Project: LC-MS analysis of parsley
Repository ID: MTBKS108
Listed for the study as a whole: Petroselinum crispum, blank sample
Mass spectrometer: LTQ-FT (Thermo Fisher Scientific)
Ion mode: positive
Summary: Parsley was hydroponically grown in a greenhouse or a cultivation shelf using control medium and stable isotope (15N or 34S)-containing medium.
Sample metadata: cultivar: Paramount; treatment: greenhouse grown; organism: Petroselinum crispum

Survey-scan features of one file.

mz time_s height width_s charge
865.241 3409 6.5e4 11 1
736.656 3409 3.7e4 24 -
1241.321 3409 3.4e4 9 1
703.188 3411 5.9e4 17 1
519.114 3411 5.1e4 28 -
581.569 3411 4.7e4 12 -
480.423 3411 4.6e4 21 -
649.985 3411 4.4e4 16 -
613.876 3411 3.6e4 11 -
480.432 3411 3.0e4 22 -
755.183 3411 2.6e4 9 -
1381.204 3412 4.9e4 26 -
479.155 3412 3.4e4 18 1
559.116 3412 3.3e4 15 3
526.201 3414 5.8e4 26 -
480.452 3414 5.1e4 14 -
747.089 3414 4.7e4 54 -
613.894 3414 4.6e4 22 -
442.301 3414 4.4e4 20 1
809.203 3414 3.9e4 8 -
843.098 3416 8.3e4 50 -
581.598 3416 8.1e4 16 -
964.827 3416 6.5e4 54 -
750.205 3416 5.6e4 54 -
612.647 3416 5.5e4 54 -
562.953 3416 5.5e4 54 -
736.684 3416 5.2e4 34 -
519.212 3416 5.1e4 54 -
959.679 3416 5.1e4 54 -
560.322 3416 4.5e4 53 -
552.519 3416 4.1e4 30 -
675.751 3416 3.9e4 50 -
563.835 3416 3.6e4 53 -
956.245 3416 3.6e4 24 -
846.073 3416 3.5e4 48 -
1185.287 3416 3.4e4 22 -
442.016 3416 3.4e4 18 -
1349.335 3416 2.7e4 22 -
1343.883 3416 2.7e4 51 -
395.090 3419 1.0e5 30 1
578.178 3419 1.0e5 38 -
581.561 3419 7.7e4 17 -
649.978 3419 6.7e4 8 -
480.420 3419 5.2e4 8 -
736.641 3419 4.8e4 17 -
1127.640 3419 4.3e4 48 -
849.962 3419 3.9e4 18 -
559.118 3419 3.1e4 26 3
845.079 3419 3.0e4 48 -
483.723 3419 2.9e4 50 -
789.255 3419 2.8e4 16 -
413.092 3419 2.8e4 30 -
1120.613 3421 5.2e4 50 -
1124.115 3421 4.9e4 50 -
748.644 3421 4.6e4 53 -
1117.172 3421 4.1e4 26 1
953.192 3421 4.0e4 26 -
1125.875 3421 3.8e4 42 -
377.087 3423 1.2e5 28 1
643.151 3423 6.2e4 26 1
183.086 3423 5.3e4 45 -
413.101 3423 5.1e4 32 1
1122.361 3423 3.9e4 46 -
395.081 3423 3.7e4 25 -
789.132 3423 3.6e4 26 1
705.215 3423 3.3e4 38 -
619.186 3423 3.0e4 20 -
598.104 3423 3.0e4 43 -
674.484 3423 2.8e4 50 -
482.102 3423 2.7e4 54 -
1121.297 3423 2.7e4 30 -
576.187 3423 2.6e4 38 -
1347.327 3424 8.1e4 24 1
614.741 3424 6.1e4 54 -
962.246 3424 5.6e4 54 -
625.141 3424 5.5e4 26 1
552.512 3424 4.7e4 16 -
677.023 3424 4.2e4 54 -
395.086 3424 4.1e4 28 -
610.567 3424 3.9e4 52 -
850.005 3424 3.7e4 18 -
604.203 3424 3.7e4 28 -
576.141 3424 3.6e4 26 1
847.069 3424 3.5e4 52 -
481.134 3424 3.5e4 54 -
518.838 3424 3.3e4 52 -
552.496 3424 3.2e4 14 -
839.164 3424 3.0e4 52 -
359.076 3424 2.9e4 28 -
480.492 3424 2.7e4 50 -
1227.754 3424 2.6e4 8 -
581.591 3426 9.0e4 14 -
650.015 3426 7.3e4 26 -
517.718 3426 6.9e4 52 -
613.904 3426 6.3e4 28 -
967.422 3426 5.7e4 53 -
690.641 3426 5.5e4 27 -
1381.214 3426 5.5e4 10 -
516.973 3426 5.4e4 52 -
562.073 3426 4.7e4 54 -
561.196 3426 4.3e4 52 -
673.221 3426 3.6e4 50 -
771.177 3426 3.6e4 25 1
971.246 3426 3.1e4 28 1
483.073 3426 2.9e4 50 -
479.851 3426 2.9e4 50 -
841.126 3426 2.8e4 50 -
502.288 3426 2.8e4 16 -
559.120 3426 2.7e4 16 -
607.130 3429 6.0e4 28 1
526.193 3429 5.2e4 16 -
581.127 3429 4.2e4 40 -
396.094 3429 2.8e4 13 -
519.114 3431 4.5e4 20 -
526.184 3431 4.4e4 34 -
1139.266 3431 3.0e4 28 1
966.123 3431 2.8e4 53 -
597.101 3433 1.1e5 42 1
1134.247 3433 6.8e4 30 1
1155.240 3433 4.4e4 32 -
437.128 3433 3.8e4 10 -
526.210 3433 3.6e4 18 -
586.104 3433 3.2e4 30 2
578.119 3435 3.0e4 32 2
486.328 3437 6.6e4 14 -
650.028 3437 3.9e4 12 -
526.215 3437 3.8e4 14 -
453.139 3437 3.7e4 44 -
1381.260 3437 3.0e4 18 -
690.653 3437 2.9e4 8 -
865.174 3437 2.9e4 16 2
736.696 3437 2.9e4 14 -
721.198 3443 5.8e4 16 1
612.056 3443 2.8e4 12 -
621.284 3449 9.4e4 15 1
680.321 3453 4.8e4 13 1
309.097 3453 3.8e4 21 1
751.208 3453 3.1e4 17 1
530.353 3455 4.9e4 17 1
565.155 3458 4.7e4 219 -
801.223 3458 3.7e4 13 1
1191.282 3462 6.2e4 20 1
803.217 3466 6.3e4 20 1
183.086 3473 4.2e4 120 1
574.380 3475 5.0e4 20 1
733.197 3475 3.4e4 20 1
857.249 3479 5.9e4 19 1
648.295 3482 3.4e4 15 1
183.086 3486 3.8e4 53 -
835.265 3488 6.0e4 17 1
618.405 3492 5.3e4 17 1
601.266 3494 9.4e4 17 1
819.270 3503 6.0e4 17 1
650.432 3505 3.6e4 17 1
652.158 3507 9.8e4 258 -
662.432 3507 3.5e4 17 1
468.238 3511 7.5e4 13 2
473.144 3515 3.9e4 21 1
309.097 3518 1.1e5 19 1
694.458 3518 3.8e4 17 1
420.223 3520 5.2e4 17 1
801.223 3520 3.4e4 17 1
663.302 3522 6.0e4 15 1
183.086 3524 4.6e4 64 1
738.485 3528 3.3e4 17 1
831.234 3532 4.5e4 15 1
859.265 3532 4.3e4 17 1
400.272 3537 3.0e4 21 2
782.510 3537 2.6e4 17 1
681.166 3539 4.6e4 262 1
676.289 3543 1.3e5 13 1
422.285 3543 3.3e4 17 2
444.298 3549 4.1e4 17 2
617.186 3556 6.7e4 24 1
453.139 3556 5.3e4 24 1
471.149 3556 4.1e4 22 -
494.165 3556 2.9e4 22 1
466.311 3558 3.5e4 17 2
952.360 3560 5.0e4 15 1
781.197 3560 4.2e4 15 1
488.324 3565 3.5e4 17 2
735.212 3569 1.1e5 19 1
421.248 3573 2.7e4 13 -
765.223 3577 4.4e4 19 1
1134.308 3586 3.0e4 98 -
983.317 3590 8.7e4 15 1
648.294 3590 4.6e4 13 1
519.113 3593 3.9e4 429 -
1117.282 3593 3.0e4 95 1
395.097 3597 7.4e4 28 1
413.108 3597 2.7e4 28 1
309.133 3605 8.8e4 24 1
703.186 3632 3.0e4 39 1
183.086 3636 4.1e4 15 -
645.291 3640 1.1e5 15 1
662.310 3642 5.3e4 13 1
183.086 3675 4.1e4 15 -
935.353 3690 3.1e4 24 1
828.422 3714 4.1e4 14 1
183.086 3717 4.3e4 218 -
